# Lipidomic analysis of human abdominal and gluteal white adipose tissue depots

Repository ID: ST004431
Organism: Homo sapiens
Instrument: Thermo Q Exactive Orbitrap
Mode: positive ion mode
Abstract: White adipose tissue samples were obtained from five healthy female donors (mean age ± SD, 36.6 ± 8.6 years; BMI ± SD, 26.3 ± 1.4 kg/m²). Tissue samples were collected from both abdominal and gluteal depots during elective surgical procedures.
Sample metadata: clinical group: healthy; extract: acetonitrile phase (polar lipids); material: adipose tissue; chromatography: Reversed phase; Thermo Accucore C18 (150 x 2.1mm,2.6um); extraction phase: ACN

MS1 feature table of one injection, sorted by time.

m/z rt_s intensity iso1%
759.7113 779 8.4e4 -
257.1001 779 6.5e4 -
488.3596 779 5.9e4 -
918.6966 782 5.5e5 63
875.6242 782 1.8e5 54
577.4819 782 1.2e5 -
848.6549 782 1.1e5 -
293.1737 782 5.7e4 -
714.5898 784 1.6e5 -
720.5549 784 1.5e5 -
619.4924 784 1.4e5 -
475.4158 787 3.9e5 -
419.3528 787 1.4e5 -
614.5357 787 1.3e5 -
531.4782 787 1.2e5 -
330.2645 787 5.6e4 -
776.6177 790 2.6e5 43
300.8960 790 2.3e5 -
802.5741 790 2.2e5 -
734.6067 790 6.4e4 -
470.3336 790 6.3e4 -
315.2538 790 6.3e4 -
1134.7902 792 2.5e5 67
822.6536 792 1.0e5 -
505.3911 792 6.1e4 -
277.2169 792 5.4e4 -
831.6969 795 2.7e5 54
756.6359 795 1.2e5 -
593.9452 795 6.9e4 -
306.8524 795 6.6e4 -
372.0668 795 6.5e4 -
806.6070 798 2.1e5 -
825.6895 798 1.8e5 52
268.1995 798 5.3e4 -
850.6709 801 1.7e5 55
840.6495 801 8.5e4 -
426.8428 801 8.0e4 -
312.2535 801 5.3e4 -
453.3992 801 4.8e4 -
846.6239 803 4.9e5 50
868.6058 803 1.4e5 -
756.5921 806 2.4e5 -
822.6373 806 1.1e5 59
572.8486 806 7.5e4 -
876.6883 806 6.9e4 -
480.8419 806 6.0e4 -
453.8626 806 5.2e4 -
802.6336 809 3.4e5 57
818.1903 809 1.5e5 75
698.5944 809 1.3e5 -
290.8672 809 9.7e4 -
742.6205 809 7.6e4 -
409.2725 809 5.5e4 -
481.2856 809 5.3e4 -
638.5736 812 4.4e5 38
603.5234 812 3.6e5 44
368.8835 812 1.9e5 -
596.6107 812 1.7e5 -
358.8547 812 8.3e4 -
643.5290 814 4.3e5 35
385.8738 814 6.3e4 -
1130.7568 817 2.6e5 73
762.6555 817 1.6e5 -
662.5732 817 1.4e5 -
667.5293 817 1.2e5 -
1134.7906 817 9.2e4 -
612.5577 820 4.6e5 43
962.7233 820 2.1e5 58
802.5751 820 1.6e5 -
826.6663 820 1.0e5 -
805.6808 820 1.0e5 -
359.2056 820 6.2e4 -
526.3629 820 5.6e4 -
363.2289 820 5.6e4 -
795.6387 823 3.5e5 43
774.5411 823 3.5e5 46
824.6545 823 1.6e5 -
842.5277 823 1.1e5 -
821.6524 825 3.9e5 53
299.0624 825 1.3e5 -
615.4866 825 6.6e4 -
591.4974 828 2.9e5 37
654.5689 828 1.7e5 39
659.5239 828 1.2e5 -
628.5527 831 4.1e5 46
633.5083 831 3.6e5 42
775.6401 831 2.0e5 -
704.5555 831 1.4e5 -
649.4823 831 9.7e4 -
328.2487 831 6.6e4 -
505.3912 831 6.3e4 -
852.6850 831 6.1e4 -
474.3802 831 5.4e4 -
363.9307 831 5.1e4 -
996.3118 833 2.6e5 91
774.6340 833 2.3e5 -
816.5705 833 9.7e4 -
796.6223 833 7.4e4 -
553.3919 833 6.9e4 -
903.6560 836 4.0e5 58
748.6226 836 3.9e5 51
757.5952 836 1.4e5 -
920.6460 836 1.1e5 -
839.6820 836 1.1e5 -
1039.6304 836 1.1e5 -
893.6269 836 8.5e4 -
481.4742 839 3.0e5 -
971.6451 839 1.7e5 57
800.6184 839 7.8e4 -
622.6513 839 5.6e4 -
777.8143 839 4.8e4 -
946.7236 841 2.9e5 68
646.6153 841 2.3e5 -
668.5975 841 2.3e5 -
374.0639 841 5.8e4 -
376.2705 841 5.2e4 -
970.7287 844 5.2e5 65
680.5840 844 5.7e4 -
920.7135 847 2.2e5 60
726.6255 847 9.3e4 -
494.8311 847 6.6e4 -
816.6491 849 4.4e5 47
797.6266 849 1.6e5 -
792.6725 849 1.0e5 57
492.8855 849 6.5e4 -
704.5830 849 6.1e4 -
427.8476 849 5.9e4 -
659.9845 849 5.4e4 -
277.2169 849 5.2e4 -
766.6565 852 1.2e5 -
340.3945 852 5.8e4 -
385.8738 852 5.7e4 -
499.9063 852 5.1e4 -
1122.7902 855 2.6e5 66
504.8612 855 1.0e5 -
312.2536 855 5.8e4 -
849.6828 858 1.1e5 -
774.6042 860 1.8e5 63
409.2727 860 5.8e4 -
946.7263 863 2.3e5 -
701.4109 863 1.7e5 44
772.5450 863 1.6e5 49
791.6364 863 1.5e5 -
787.7308 863 1.3e5 -
740.6410 863 1.3e5 -
787.5914 863 1.1e5 -
681.4210 863 1.1e5 -
825.6243 863 8.9e4 -
257.1366 863 7.5e4 -
294.2412 863 7.4e4 -
483.9822 863 5.8e4 -
476.3085 863 5.2e4 -
877.6399 866 5.4e5 50
945.6265 866 2.0e5 51
894.6310 866 1.2e5 51
1013.6142 866 1.1e5 -
867.6100 866 1.0e5 59
252.0507 866 5.2e4 -
620.5998 868 1.6e5 -
360.1512 868 8.4e4 -
637.9713 868 6.2e4 -
365.1063 874 3.0e5 -
817.7076 874 9.3e4 -
408.9195 874 7.0e4 -
838.6815 874 6.7e4 -
356.3894 874 5.8e4 -
293.1736 874 5.4e4 -
806.6499 876 2.7e5 47
787.5433 876 1.6e5 -
765.5578 876 1.5e5 -
527.4055 876 6.3e4 -
784.6682 879 3.3e5 -
874.6555 879 1.1e5 -
878.7030 882 1.3e5 66
964.7395 884 1.5e5 -
876.8033 887 5.5e4 -
277.2169 887 5.4e4 -
270.2149 887 4.8e4 -
1072.3310 890 1.5e5 -
272.9451 890 1.3e5 -
427.2465 890 5.4e4 -
562.8190 890 4.9e4 -
306.2432 890 4.8e4 -
1136.8065 892 5.0e5 63
1158.7883 892 2.1e5 -
726.6248 892 5.8e4 -
341.2330 892 5.0e4 -
287.2225 892 4.8e4 -
526.3629 898 5.5e4 -
278.8942 898 5.0e4 -
758.6078 901 1.6e5 -
508.5468 901 8.8e4 -
532.8833 901 4.5e4 -
854.7018 903 9.0e4 -
791.6917 903 8.0e4 -
833.7124 903 7.3e4 -
638.6575 906 3.6e5 50
436.8719 906 1.3e5 -
631.5553 906 1.0e5 -
615.9592 906 6.0e4 -
